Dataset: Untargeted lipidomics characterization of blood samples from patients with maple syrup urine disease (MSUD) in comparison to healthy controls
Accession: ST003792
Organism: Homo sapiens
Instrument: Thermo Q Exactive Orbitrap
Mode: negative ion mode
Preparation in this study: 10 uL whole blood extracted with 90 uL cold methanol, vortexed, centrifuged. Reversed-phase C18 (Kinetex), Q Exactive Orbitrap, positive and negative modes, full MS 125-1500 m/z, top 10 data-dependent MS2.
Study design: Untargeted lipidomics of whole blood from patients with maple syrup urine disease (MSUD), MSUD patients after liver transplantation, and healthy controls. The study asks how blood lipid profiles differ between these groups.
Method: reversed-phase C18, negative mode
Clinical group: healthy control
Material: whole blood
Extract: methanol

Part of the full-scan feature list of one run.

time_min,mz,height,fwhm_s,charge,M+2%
4.44,255.124,2.9e4,29,-,-
4.44,199.061,2.1e4,13,-,-
4.44,300.153,1.9e4,5,-,-
4.44,269.103,1.7e4,4,-,-
4.44,311.186,2.8e4,16,-,-
4.44,313.130,2.3e4,24,-,-
4.44,290.969,2.2e4,18,-,-
4.45,325.311,2.2e4,14,-,-
4.46,642.576,2.0e4,8,-,-
4.46,343.140,1.7e4,7,-,-
4.46,653.536,1.7e4,3,-,-
4.46,225.149,1.5e4,5,-,-
4.47,1405.948,2.4e4,15,-,-
4.47,271.192,1.6e4,3,-,-
4.48,633.036,2.3e4,30,-,-
4.48,700.529,1.7e4,6,-,-
4.48,248.080,1.7e4,3,-,-
4.48,299.099,1.6e4,8,-,-
4.48,214.189,1.5e4,2,-,-
4.49,429.286,2.2e4,12,-,-
4.49,271.155,1.5e4,3,-,-
4.50,269.140,1.6e4,3,-,-
4.51,709.430,2.1e4,19,-,-
4.51,239.159,1.8e4,13,-,-
4.51,270.216,1.6e4,3,-,-
4.52,215.165,2.2e4,26,-,-
4.52,315.254,2.0e4,22,-,-
4.52,214.153,1.9e4,19,-,-
4.52,485.004,6.7e4,35,-,-
4.52,551.033,4.0e4,36,-,-
4.52,370.131,2.6e4,27,-,-
4.52,339.221,2.3e4,15,-,-
4.52,428.874,2.0e4,9,-,-
4.52,746.987,1.8e4,8,-,-
4.52,339.233,1.7e4,6,-,-
4.52,779.578,1.6e4,8,-,-
4.52,299.114,1.6e4,4,-,-
4.52,470.261,1.5e4,3,-,-
4.53,426.136,2.5e4,31,-,-
4.53,375.167,2.1e4,25,-,-
